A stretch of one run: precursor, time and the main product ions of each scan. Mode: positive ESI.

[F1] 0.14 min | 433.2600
strong (>30%): 416.2263 415.1393 320.9434 372.9824
medium (5-30%): 389.0462 375.1395 345.1783 322.9164 313.1181 397.2108 289.0842 127.1642 211.0161 361.2517

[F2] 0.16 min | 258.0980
strong (>30%): 241.0999
medium (5-30%): 240.0933 223.1588 212.2681 213.0639
weak (<5%): 198.1579 137.1719 184.0972 186.1646 199.1067 215.0572 189.1403

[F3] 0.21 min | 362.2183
strong (>30%): 345.1367
medium (5-30%): 327.1994 344.1726 99.1195 302.1696 157.0766 97.0677 299.1534 285.1931 113.0517 232.1716 111.1103 303.0530 123.0210

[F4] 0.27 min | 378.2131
strong (>30%): 360.1122 97.0647 99.0444 101.0597 360.1990 231.1284 123.0805 330.0433 331.7629 150.9750 299.3187 282.2391

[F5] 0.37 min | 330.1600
strong (>30%): 313.1224
medium (5-30%): 312.1289 207.2070 169.1273 295.1968 253.1978 272.2468 186.1838 267.1129 284.1223 285.0613 211.2279 239.1432
weak (<5%): 286.1388

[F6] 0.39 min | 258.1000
strong (>30%): 241.0868
medium (5-30%): 240.2025 223.2120 213.0641
weak (<5%): 199.1637 222.1036 230.1528 172.0206 100.0514 229.1675 168.1403 173.0044

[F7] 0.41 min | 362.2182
strong (>30%): 345.1292
medium (5-30%): 362.2165 327.1997 99.0207 344.2169 97.1344 157.0918 302.2347 111.1180 113.0862 100.9961 275.1555
weak (<5%): 303.1855 299.2216

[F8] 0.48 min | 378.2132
strong (>30%): 360.1118 99.0440 115.0759 142.0988 97.0651 358.7649 131.0705 179.2151 101.0602 146.1302 133.9561 152.9585

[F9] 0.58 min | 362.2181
strong (>30%): 345.2157
medium (5-30%): 344.2635 327.2348 302.1281 113.0189 157.1665 299.2361 303.2091 115.1270 318.2457 319.1093
weak (<5%): 123.1542 285.2576 277.1331

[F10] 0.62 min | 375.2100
strong (>30%): 357.2189 358.1006
medium (5-30%): 317.1843 319.2306 340.3023 329.1402 293.2823 315.0824 287.0269 347.0972 331.2354 213.1187 271.1753 345.2017

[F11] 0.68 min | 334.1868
strong (>30%): 317.1418 316.1655 100.9740 171.1492 169.1821 115.0651 167.1319 97.0482
medium (5-30%): 113.0720 299.1652 109.1203 149.1317 157.0398 111.1429

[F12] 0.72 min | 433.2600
strong (>30%): 415.2510 416.1908 320.9266 322.9088
medium (5-30%): 397.3912 275.2711 375.2095 389.1627 373.0882 345.2337 398.2487 371.2252 313.1781 289.2396

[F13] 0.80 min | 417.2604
strong (>30%): 399.1407 400.4242 357.0560
medium (5-30%): 359.2126 329.0686 373.0748 354.7763 297.1428 382.1610 361.1180 255.0713 327.1955 371.3704 381.0601

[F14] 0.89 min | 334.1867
strong (>30%): 317.0975 171.1005 101.0086 316.2074
medium (5-30%): 115.0148 299.0833 167.0532 169.2020 149.0843 113.0410 111.1001 99.0906 157.0010 109.0595

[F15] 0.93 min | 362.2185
strong (>30%): 345.1761
medium (5-30%): 327.1531 99.0089 344.0872 123.0473 302.2073 157.1145 101.0990 113.0093 285.1535 334.1358 275.1238
weak (<5%): 111.1252 303.0095

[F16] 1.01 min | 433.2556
strong (>30%): 415.1521 416.2015 373.1129 375.2206
medium (5-30%): 389.2311 345.2338 320.8616 322.9328 127.1503 398.2180 359.2180 289.1323 351.0845 390.1273

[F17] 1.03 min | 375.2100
strong (>30%): 357.2327 358.3248 315.1404 339.3032
medium (5-30%): 319.1446 331.2434 329.2407 317.0433 297.0949 270.1781 287.1441 289.0364 123.0914 271.1401

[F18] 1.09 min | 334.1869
strong (>30%): 317.0986 97.0481 101.0457 316.1493 170.9890 113.0624 169.0825 167.1187 115.0943
medium (5-30%): 299.0865 99.0767 149.0834 156.9483 109.1274

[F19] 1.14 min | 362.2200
strong (>30%): 345.1607
medium (5-30%): 344.2809 327.2460 99.0632 97.1284 156.9573 113.1230 285.2555 123.0784 302.2390 299.1098 111.0664
weak (<5%): 181.1160 101.1140

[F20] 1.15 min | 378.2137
strong (>30%): 99.0441 115.0757 97.0649 113.0594 141.0910 101.0598 123.0807 306.0911 142.0995 205.7899 360.2174 346.9585 322.7700

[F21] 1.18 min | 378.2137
strong (>30%): 361.1762 360.1214 99.1272
medium (5-30%): 337.1053 115.0714 113.1540 318.2333 343.3204 111.1180 334.0470 141.1320 288.1125 137.1041 248.1920

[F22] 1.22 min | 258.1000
strong (>30%): 241.1830
medium (5-30%): 240.1835 223.1416 213.1761
weak (<5%): 212.1992 199.0804 216.0830 226.1186 181.1944 198.1172 230.2384

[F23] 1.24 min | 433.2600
strong (>30%): 416.2541 415.1211 320.9801 322.9913
medium (5-30%): 389.1780 373.2024 319.0615 375.1220 289.1890 398.2600 349.1030 387.2947 329.2421 275.1852

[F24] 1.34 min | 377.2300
strong (>30%): 359.2040 377.2260 317.1054
medium (5-30%): 360.1439 319.1661 315.0873 341.2066 333.0556 289.1155 331.3088 342.2610 263.1849 167.0936 229.2676

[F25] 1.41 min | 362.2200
strong (>30%): 345.1431 327.1271
medium (5-30%): 344.1081 101.1253 157.1412 302.2416 123.1250 99.1028 299.1982 303.0909 97.0894 113.1052 285.2096 151.1599

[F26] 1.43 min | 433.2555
strong (>30%): 416.3007 415.1852 320.9583 373.1571
medium (5-30%): 322.9878 375.1129 319.1133 275.1833 389.1550 289.2397 397.2357 345.0853 398.1624 405.4389

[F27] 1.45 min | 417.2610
strong (>30%): 399.0907 400.1385 329.1843 357.1394 400.8862 361.0661
medium (5-30%): 359.1495 381.2288 297.1535 283.1142 343.1224 255.1401 371.1560 285.0910

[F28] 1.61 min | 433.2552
strong (>30%): 415.2080 416.2039 373.0700
medium (5-30%): 321.0083 345.1583 397.1371 388.9501 375.2854 398.3134 387.3008 322.8222 275.2252 329.0941 288.8909

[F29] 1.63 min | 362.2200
strong (>30%): 345.1254
medium (5-30%): 344.1988 327.2244 99.0702 113.1333 157.0333 123.0266 111.1133 303.0791 302.1584 232.1882 101.0814 299.2034 317.3364

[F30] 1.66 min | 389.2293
strong (>30%): 372.2706 371.2484
medium (5-30%): 353.1913 331.1952 354.2096 329.2090 333.2643 301.2412 345.3465 332.3685 269.2447 361.1217 241.0872 283.0064

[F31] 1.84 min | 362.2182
strong (>30%): 345.1470
medium (5-30%): 99.0587 344.2476 327.3067 113.0846 157.0960 303.1419 302.2074 123.1075 299.0938 285.2178 101.1375 319.1332
weak (<5%): 300.1674

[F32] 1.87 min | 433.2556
strong (>30%): 415.2988 416.2631 373.1246 320.9049 322.9026
medium (5-30%): 375.1220 398.2834 289.0940 345.1546 389.2613 397.3414 313.2765 390.6576 275.1540

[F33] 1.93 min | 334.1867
strong (>30%): 317.1761 97.0808 171.1708 101.0559 316.0874 113.0235 299.1211 169.1640
medium (5-30%): 115.0524 167.0619 123.1266 109.0705 149.0642 99.0981

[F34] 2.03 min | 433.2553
strong (>30%): 416.2849 415.1210 373.1823 320.9177 397.2626
medium (5-30%): 275.1240 322.8581 127.1335 345.2043 289.1027 319.0024 375.2344 313.1962 387.3197

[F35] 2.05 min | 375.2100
strong (>30%): 357.2122 358.2325
medium (5-30%): 319.2296 340.2195 317.0915 315.1346 331.0971 339.1197 277.0705 300.9567 329.3648 316.0921 314.1506 255.2121

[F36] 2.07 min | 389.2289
strong (>30%): 371.2552 372.2745
medium (5-30%): 329.1183 354.2252 343.1565 331.0818 345.1823 299.1992 315.1172 197.1348 269.1863 380.7859 163.1701 333.2070

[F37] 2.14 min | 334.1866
strong (>30%): 317.1069 97.0567 316.1831
medium (5-30%): 171.0074 169.0359 101.0601 115.0860 149.0023 299.0930 166.9915 123.0706 99.0882 113.0839 325.3282

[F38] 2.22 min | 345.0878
strong (>30%): 327.1411
medium (5-30%): 328.1352 299.2254 313.0341 309.1300 301.0810 303.2176 285.1376 227.1676 302.2114 257.1133 326.1542 216.9761 287.1398

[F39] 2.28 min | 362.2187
strong (>30%): 102.1100 345.1524 344.2170
medium (5-30%): 327.1934 330.1360 354.2691 302.1446 243.1996 298.1269 316.2651 319.2414 326.1340 196.0292 299.1439

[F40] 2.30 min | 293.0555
strong (>30%): 260.9915 215.0072 275.0208 197.0456
medium (5-30%): 242.9871

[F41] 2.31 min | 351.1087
strong (>30%): 333.2787 210.0519 293.1163 332.3525 211.2279 308.2494 291.2791
medium (5-30%): 267.1297 218.1814 305.2631 171.1762 334.1438 219.1477 292.2533

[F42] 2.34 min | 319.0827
strong (>30%): 301.1896 272.2430 302.2647
medium (5-30%): 259.2605 273.0684 277.1043 300.2577 283.2198 276.0578 133.1057 249.2558 157.0595 162.9965 282.1416

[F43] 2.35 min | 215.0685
strong (>30%): 119.0270
medium (5-30%): 101.0556 83.0818 165.0224 97.0202 71.0999
weak (<5%): 197.0238 137.0707 185.0602 183.1165

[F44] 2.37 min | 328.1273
strong (>30%): 311.1676
medium (5-30%): 133.0932 310.2041 134.0723 178.0717 284.2367 114.0921 222.1903 283.2086 293.1666 177.1490 240.2497
weak (<5%): 215.2058 296.2510

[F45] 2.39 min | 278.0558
strong (>30%): 261.0305
medium (5-30%): 260.0838 246.1490 220.2061
weak (<5%): 200.0157 245.0938 219.2166

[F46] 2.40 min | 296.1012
strong (>30%): 279.1253 150.0301 278.1518
medium (5-30%): 264.0717 114.0052 265.0417 218.0463 218.9278 254.1309 221.1567
weak (<5%): 268.1668 232.0747 237.1595 210.1559

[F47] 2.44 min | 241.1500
strong (>30%): 181.0077 223.0305 198.0119
medium (5-30%): 133.0705 135.1023 195.2093 224.1728 89.1032 150.1460 179.1532
weak (<5%): 134.1565 183.0449 61.0741 177.1424

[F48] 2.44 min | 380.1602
strong (>30%): 88.0802 371.4502
medium (5-30%): 267.0487 362.1714 293.1611 363.0950 348.2485
weak (<5%): 322.1456 320.1957 317.3282 345.2183 344.2179 305.3052 321.1650

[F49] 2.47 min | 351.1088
strong (>30%): 268.9786 238.0236 237.0889 333.2731
medium (5-30%): 291.2048 210.1463 293.1098 137.0049 305.3252 136.0417 332.2787 218.2640 171.1806 193.1797

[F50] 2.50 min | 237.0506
strong (>30%): 205.0131
medium (5-30%): 219.1483 118.9862 104.0968 163.0922 140.9854 220.0877 179.1418
weak (<5%): 123.1297 209.0983 177.1655 131.1042 173.0959 191.2331

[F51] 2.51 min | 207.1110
strong (>30%): 189.2018
medium (5-30%): 161.1777 120.9948 147.0582 133.1094 149.0716 135.1135 143.0893 179.1738 175.1967 130.0085
weak (<5%): 171.0218 125.0720

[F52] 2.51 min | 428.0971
strong (>30%): 315.0269 346.0519
medium (5-30%): 411.1882 420.3965 410.4852
weak (<5%): 255.1972 370.2141 166.1588 345.1257 295.1542 316.1371 312.7958 418.3764 372.3922

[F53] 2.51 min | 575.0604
strong (>30%): 315.0378 283.0112
medium (5-30%): 493.1139
weak (<5%): 133.0862 575.0602 181.0849

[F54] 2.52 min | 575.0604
strong (>30%): 282.9661 314.9792
medium (5-30%): 493.0772
weak (<5%): 411.1259 566.2045 515.2536

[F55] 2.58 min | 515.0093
strong (>30%): 186.9960 268.9994 104.9924

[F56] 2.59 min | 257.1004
strong (>30%): 159.1134 155.1102 239.2478
medium (5-30%): 197.2268 175.1074 224.9966 193.2162 182.0426 214.2027 111.0762 83.1014 138.0388 170.9044 227.0559

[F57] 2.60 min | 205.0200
strong (>30%): 172.1567 188.1293 131.0907 187.1553 173.1942
medium (5-30%): 177.2238 167.1227 163.1519 161.1285 145.1035 129.0539 146.9746 149.0816 141.1079

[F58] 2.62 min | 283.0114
strong (>30%): 177.1759 133.1393 89.0186 265.2295 223.1834
medium (5-30%): 195.0565 208.1931 201.1364 221.2265 209.0447 239.2478 266.2422 251.1361 237.1146

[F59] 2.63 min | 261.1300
strong (>30%): 183.0352 228.9951
medium (5-30%): 225.1261 243.1587
weak (<5%): 165.1022

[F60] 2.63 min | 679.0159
strong (>30%): 268.9993 186.9960
medium (5-30%): 104.9924

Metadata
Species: Homo sapiens
MS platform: LTQ Velos ETD
Preparation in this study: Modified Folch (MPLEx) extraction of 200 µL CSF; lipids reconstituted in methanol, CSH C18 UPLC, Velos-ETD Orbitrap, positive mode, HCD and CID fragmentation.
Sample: clinical group: reference population (no known metabolic disease); method: lipidomics LC-MS/MS positive mode; material: cerebrospinal fluid
Dataset: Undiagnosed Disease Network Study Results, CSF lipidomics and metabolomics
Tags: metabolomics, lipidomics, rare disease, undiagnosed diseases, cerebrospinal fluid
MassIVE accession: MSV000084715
